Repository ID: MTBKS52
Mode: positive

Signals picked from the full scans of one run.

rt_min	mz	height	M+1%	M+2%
14.93	500.521	1.6e1	-	-
14.93	154.969	1.4e1	-	-
14.93	270.597	1.3e1	-	-
14.93	520.489	5.5e1	-	-
14.93	494.460	5.1e1	-	-
14.93	112.517	4.4e1	-	-
14.93	608.608	4.0e1	-	-
14.93	588.542	2.8e1	-	-
14.93	271.091	2.0e1	-	-
14.93	718.703	2.0e1	-	-
14.93	157.083	2.0e1	-	-
14.93	490.434	1.8e1	-	-
14.93	453.786	1.6e1	-	-
14.93	587.528	1.5e1	-	-
14.94	508.483	7.1e1	-	-
14.94	618.580	3.6e1	-	-
14.94	624.629	3.6e1	-	-
14.94	593.589	2.8e1	-	-
14.94	558.504	2.7e1	-	-
14.94	537.515	2.7e1	-	-
14.94	284.912	2.4e1	-	-
14.94	658.621	2.4e1	-	-
14.94	641.109	1.7e1	-	-
14.94	542.188	1.6e1	-	-
14.94	563.510	1.6e1	-	-
14.94	137.964	1.6e1	-	-
14.95	506.254	7.0e1	-	-
14.95	186.979	5.0e1	-	-
14.95	142.992	2.8e1	-	-
14.95	101.507	2.7e1	-	-
14.95	600.533	2.4e1	-	-
14.95	556.583	1.7e1	-	-
14.95	700.685	1.5e1	-	-
14.96	448.256	3.8e1	-	-
14.96	138.975	3.2e1	-	-
14.96	577.553	2.5e1	-	-
14.96	605.589	2.4e1	-	-
14.96	457.342	2.2e1	-	-
14.96	527.528	1.9e1	-	-
14.96	533.492	1.8e1	-	-
14.96	100.957	1.5e1	-	-
14.97	243.885	7.0e1	-	-
14.97	498.501	3.6e1	-	-
14.97	616.584	2.5e1	-	-
14.97	583.595	1.9e1	-	-
14.98	245.885	3.9e1	-	-
14.98	565.537	3.1e1	-	-
14.98	507.483	1.6e1	-	-
14.98	464.414	1.6e1	-	-
14.98	540.545	4.2e1	-	-
14.98	638.640	3.2e1	-	-
14.98	499.492	1.4e1	-	-
14.99	532.478	4.0e1	-	-
14.99	518.471	3.3e1	-	-
14.99	616.568	2.8e1	-	-
14.99	537.521	2.8e1	-	-
14.99	559.496	2.1e1	-	-
14.99	684.642	1.8e1	-	-
14.99	101.965	1.6e1	-	-
14.99	607.176	1.3e1	-	-
15.00	539.189	6.9e1	-	-
15.00	492.453	3.8e1	-	-
15.00	549.522	3.2e1	-	-
15.00	662.651	3.1e1	-	-
15.00	544.476	2.2e1	-	-
15.00	569.580	1.7e1	-	-
15.00	680.648	1.5e1	-	-
15.01	558.494	3.2e1	-	-
15.01	658.618	2.9e1	-	-
15.02	562.526	5.5e1	-	-
15.02	535.496	3.3e1	-	-
15.02	647.631	2.8e1	-	-
15.02	626.594	2.3e1	-	-
15.02	514.520	1.7e1	-	-
15.02	147.949	1.6e1	-	-
15.02	690.700	1.6e1	-	-
15.02	732.725	1.3e1	-	-
15.03	594.586	5.1e1	-	-
15.03	165.990	4.1e1	-	-
15.03	582.584	3.7e1	-	-
15.03	563.543	3.2e1	-	-
15.03	468.449	2.8e1	-	-
15.03	666.677	2.8e1	-	-
15.03	483.472	2.0e1	-	-
15.04	554.553	4.3e1	-	-
15.04	523.508	4.1e1	-	-
15.04	688.654	2.8e1	-	-
15.04	600.550	2.6e1	55	-
15.04	466.438	2.6e1	-	-
15.04	533.482	2.4e1	-	-
15.04	110.017	2.4e1	-	-
15.04	541.196	5.3e1	-	-
15.04	652.659	2.9e1	-	-
15.04	676.654	2.6e1	-	-
15.04	157.086	2.4e1	-	-
15.04	117.962	2.3e1	-	-
15.04	113.967	2.0e1	-	-
15.04	987.478	1.5e1	-	-
15.04	102.506	1.4e1	-	-
15.05	524.519	6.8e1	-	-
15.05	634.620	5.4e1	-	-
15.05	606.587	5.4e1	-	-
15.05	468.457	3.5e1	-	-
15.05	551.527	2.8e1	-	-
15.05	125.973	1.4e1	-	-
15.06	541.204	5.8e1	-	-
15.06	245.881	3.8e1	-	-
15.06	645.625	1.7e1	-	-
15.07	115.965	5.5e1	-	-
15.07	101.507	4.3e1	-	-
15.07	504.459	2.8e1	-	-
15.07	563.535	2.7e1	-	-
15.07	678.695	2.3e1	-	-
15.07	183.966	1.8e1	-	-
15.07	516.461	1.7e1	-	-
15.07	927.223	1.4e1	-	-
15.08	186.980	6.3e1	-	-
15.08	520.481	5.9e1	-	-
15.08	578.559	5.9e1	-	-
15.08	506.471	5.2e1	-	-
15.08	645.613	2.1e1	-	-
15.08	612.553	1.8e1	-	-
15.08	286.903	1.6e1	-	-
15.08	244.885	1.6e1	-	-
15.08	113.517	1.3e1	-	-
15.08	185.978	1.3e1	-	-
15.09	512.517	5.4e1	-	-
15.09	523.498	3.1e1	-	-
15.09	554.428	3.0e1	-	-
15.09	676.672	2.5e1	-	-
15.09	313.905	2.4e1	-	-
15.09	642.583	2.1e1	-	-
15.09	500.501	1.7e1	-	-
15.09	101.962	1.3e1	-	-
15.09	142.989	4.4e1	-	-
15.09	646.617	3.6e1	-	-
15.09	605.579	3.1e1	-	-
15.09	508.272	3.0e1	-	-
15.09	241.887	2.1e1	-	-
15.09	143.071	1.7e1	-	-
15.09	486.495	1.4e1	-	-
15.09	167.991	1.2e1	-	-
15.10	496.477	6.7e1	-	-
15.10	564.545	6.6e1	-	-
15.10	138.976	4.2e1	-	-
15.10	658.611	3.8e1	-	-
15.10	110.021	2.4e1	-	-
15.10	457.339	1.8e1	-	-
15.10	156.989	1.8e1	-	-
15.11	243.887	6.8e1	-	-
15.11	532.480	4.8e1	-	-
15.11	539.538	3.0e1	-	-
15.11	521.488	2.2e1	-	-
15.11	677.668	2.1e1	-	-
15.11	702.682	1.9e1	-	-
15.11	556.470	1.6e1	-	-
15.11	573.518	1.6e1	-	-
15.12	580.573	6.2e1	46	-
15.12	311.258	4.3e1	-	-
15.12	609.610	3.3e1	-	-
15.12	616.569	3.1e1	-	-
15.12	514.518	2.7e1	-	-
15.12	519.466	2.4e1	-	-
15.12	483.479	1.7e1	-	-
15.12	627.170	1.3e1	-	-
15.13	522.501	7.6e1	-	-
15.13	470.472	3.7e1	-	-
15.13	509.488	2.9e1	-	-
15.13	569.565	2.2e1	-	-
15.13	578.186	2.2e1	-	-
15.13	612.659	1.3e1	-	-
15.14	313.273	6.0e1	-	-
15.14	480.448	5.1e1	-	-
15.14	454.442	2.2e1	-	-
15.14	103.958	1.9e1	-	-
15.14	542.197	1.8e1	-	-
15.14	717.699	1.4e1	-	-
15.15	115.966	6.5e1	-	-
15.15	526.519	5.2e1	-	-
15.15	540.541	5.0e1	-	-
15.15	632.613	4.4e1	-	-
15.15	582.581	3.9e1	-	-
15.15	138.980	3.8e1	-	-
15.15	547.498	3.0e1	-	-
15.15	623.632	2.4e1	-	-
15.15	651.649	2.2e1	-	-
15.15	158.967	2.0e1	-	-
15.15	500.510	1.9e1	-	-
15.15	641.575	1.4e1	-	-
15.15	641.097	1.3e1	-	-
15.15	560.515	6.1e1	-	-
15.15	525.513	3.8e1	-	-
15.15	523.500	3.6e1	-	-
15.15	146.981	3.4e1	-	-
15.15	110.017	2.7e1	-	-
15.15	607.596	2.7e1	-	-
15.15	514.540	2.5e1	-	-
15.15	654.672	1.6e1	-	-
15.16	484.492	4.7e1	-	-
15.16	630.593	3.6e1	-	-
15.16	593.571	3.3e1	-	-
15.16	245.874	2.7e1	-	-
15.16	504.453	2.6e1	-	-
15.16	493.446	1.6e1	-	-
15.16	314.274	1.4e1	-	-
15.17	145.956	6.2e1	-	-
15.17	624.630	4.1e1	-	-
15.17	114.013	2.7e1	-	-
15.17	521.481	2.7e1	-	-
15.17	609.620	2.7e1	-	-
15.17	633.605	2.6e1	-	-
15.17	449.249	1.9e1	-	-
15.17	629.164	1.4e1	-	-
15.18	520.486	6.5e1	-	-
15.18	114.016	2.7e1	-	-
15.18	670.620	2.7e1	-	-
15.18	466.263	2.6e1	-	-
15.18	101.969	2.0e1	-	-
15.18	113.962	1.8e1	-	-
15.18	494.804	1.7e1	-	-
15.19	539.188	6.5e1	-	-
15.19	223.988	6.0e1	-	-
15.19	554.564	5.8e1	-	-
15.19	549.509	4.0e1	-	-
15.19	672.648	3.5e1	-	-
15.19	581.571	3.2e1	-	-
15.19	677.665	2.6e1	-	-
15.19	612.546	2.4e1	-	-
15.19	486.502	2.4e1	-	-
15.19	675.658	1.9e1	-	-
15.19	659.634	1.8e1	-	-
15.19	609.184	1.6e1	-	-
15.20	536.516	7.8e1	-	-
15.20	529.246	3.4e1	-	-
15.20	577.546	3.1e1	-	-
15.20	647.631	2.8e1	-	-
15.20	686.637	2.5e1	-	-
15.20	156.994	2.1e1	-	-
15.20	137.964	1.9e1	-	-
15.20	143.068	1.7e1	-	-
15.20	559.392	1.7e1	-	-
15.20	496.483	7.0e1	-	-
15.20	527.234	6.8e1	-	-
15.20	648.637	4.9e1	-	-
15.20	600.546	4.3e1	-	-
15.20	563.530	3.9e1	-	-
15.20	484.484	3.8e1	-	-
15.20	448.251	3.3e1	-	-
15.20	245.884	3.1e1	-	-
15.20	117.963	2.3e1	-	-
15.20	103.957	1.9e1	-	-
15.20	136.021	1.3e1	-	-
15.21	508.487	7.2e1	-	-
15.21	506.467	5.7e1	-	-
15.21	558.501	3.4e1	-	-
15.21	311.259	3.1e1	-	-
15.21	621.603	3.1e1	-	-
15.21	665.675	3.0e1	-	-
15.22	541.191	6.8e1	-	-
15.22	482.462	5.4e1	-	-
15.22	313.276	5.3e1	-	-
15.22	596.601	5.1e1	-	-
15.22	369.298	4.8e1	-	-
15.22	157.087	3.5e1	-	-
15.22	100.957	2.3e1	-	-
15.23	608.605	6.5e1	-	-
15.23	498.504	5.1e1	-	-
15.23	311.253	3.8e1	-	-
15.23	470.469	3.3e1	-	-
15.23	541.545	3.2e1	-	-
15.23	530.462	2.9e1	-	-
15.23	146.986	2.8e1	-	-
15.23	464.423	2.1e1	-	-
15.23	746.712	1.6e1	-	-
15.23	124.970	1.2e1	-	-
15.24	592.575	7.1e1	-	-
15.24	606.585	6.8e1	-	-
15.24	634.623	5.4e1	-	-
15.24	165.992	4.1e1	-	-
15.24	511.504	2.8e1	-	-
15.24	629.569	2.6e1	-	-
15.24	689.665	1.9e1	-	-
15.24	545.487	1.5e1	-	-
15.24	433.234	1.5e1	-	-
15.24	987.521	1.4e1	-	-
15.25	622.624	5.8e1	-	-
15.25	539.524	4.1e1	-	-
15.25	638.650	3.5e1	-	-
15.25	500.502	3.2e1	-	-
15.25	492.456	3.1e1	-	-
15.25	555.557	2.8e1	-	-
15.25	485.497	1.9e1	-	-
15.26	512.513	7.0e1	-	-
15.26	574.529	6.0e1	-	-
15.26	582.591	5.5e1	-	-
15.26	142.992	3.8e1	-	-
15.26	595.595	3.6e1	-	-
15.26	528.548	3.4e1	-	-
15.26	619.589	3.0e1	-	-
15.26	673.634	2.6e1	-	-
15.26	495.469	2.4e1	-	-
15.26	224.992	1.4e1	-	-
15.26	534.508	7.2e1	-	-
15.26	508.479	7.1e1	-	-
15.26	650.654	5.3e1	53	-
15.26	565.549	4.0e1	-	-
15.26	674.652	3.3e1	-	-
15.26	572.499	3.1e1	-	-
15.26	587.523	2.5e1	-	-
15.26	598.630	1.9e1	-	-
15.26	702.688	1.8e1	-	-
15.26	653.678	1.8e1	-	-
15.26	493.453	1.6e1	-	-
15.27	563.543	4.4e1	-	-
15.27	508.263	3.1e1	-	-
15.27	678.679	2.9e1	-	-
15.27	601.563	2.2e1	-	-
15.27	483.467	1.9e1	-	-
15.27	510.395	1.9e1	-	-
15.27	473.240	1.4e1	-	-
15.28	522.496	7.7e1	-	-
15.28	100.012	6.5e1	-	-
15.28	588.547	5.9e1	-	-
15.28	471.325	4.6e1	-	-
15.28	690.688	3.5e1	-	-
15.28	313.901	2.4e1	-	-
15.28	513.523	2.4e1	-	-
15.28	114.014	2.1e1	-	-
15.29	186.983	5.8e1	-	-
15.29	482.473	5.5e1	-	-
15.29	553.549	4.3e1	-	-
15.29	544.484	3.8e1	-	-
15.29	527.538	3.1e1	-	-
15.29	682.634	2.1e1	-	-
15.29	703.683	1.5e1	-	-
15.29	600.168	1.5e1	-	-
15.30	427.299	5.2e1	-	-
15.30	498.498	4.9e1	-	-
15.30	662.648	4.3e1	-	-
15.30	644.608	4.1e1	-	-
15.30	567.565	3.9e1	-	-
15.30	470.476	3.1e1	-	-
15.30	245.879	2.3e1	-	-
15.30	728.712	2.1e1	-	-
15.30	114.017	2.1e1	-	-
15.30	556.589	1.8e1	-	-
15.30	452.422	1.7e1	-	-
15.30	178.992	1.7e1	-	-
15.30	306.896	1.5e1	-	-
15.31	480.444	3.4e1	-	-
15.31	704.690	3.4e1	-	-
15.31	167.986	1.9e1	-	-
15.31	456.446	1.8e1	-	-
15.31	512.519	7.0e1	-	-
15.31	526.529	6.3e1	-	-
15.31	676.663	4.2e1	51	-
15.31	635.629	3.5e1	-	-
15.31	690.670	3.4e1	-	-
15.31	591.556	3.4e1	-	-
15.31	678.690	3.3e1	64	-
15.31	617.575	3.0e1	-	-
15.31	507.458	2.9e1	-	-
15.31	672.640	2.7e1	-	-
15.31	666.656	2.6e1	-	-
15.31	110.016	2.0e1	-	-
15.31	473.221	1.8e1	-	-
15.32	223.992	4.9e1	-	-
15.32	541.198	4.8e1	-	-
15.32	142.989	4.4e1	-	-
15.32	609.601	3.4e1	-	-
15.32	559.131	3.3e1	-	-
15.32	453.789	2.5e1	-	-
15.32	732.735	1.7e1	-	-
15.32	653.678	1.5e1	-	-
15.32	113.963	1.3e1	-	-
15.33	448.252	2.3e1	-	-
15.33	436.366	1.9e1	-	-
15.33	149.934	1.5e1	-	-
15.34	313.265	4.6e1	-	-
15.34	621.612	3.8e1	-	-
15.34	514.525	3.2e1	-	-
15.34	603.566	3.2e1	-	-
15.34	706.711	2.5e1	-	-
15.35	594.583	7.6e1	-	-
15.35	534.496	7.5e1	-	-
15.35	506.467	4.8e1	-	-
15.35	480.454	3.7e1	-	-
15.35	157.081	3.7e1	-	-
15.35	471.322	3.3e1	-	-
15.35	542.569	2.4e1	-	-
15.35	615.568	2.4e1	-	-
15.35	500.517	2.2e1	-	-
15.35	673.643	2.1e1	-	-
15.36	506.255	7.3e1	-	-
15.36	582.585	6.7e1	-	-
15.36	546.498	5.7e1	-	-
15.36	549.526	3.8e1	-	-
15.36	101.010	3.7e1	-	-
15.36	541.553	3.4e1	-	-
15.36	611.622	2.7e1	-	-
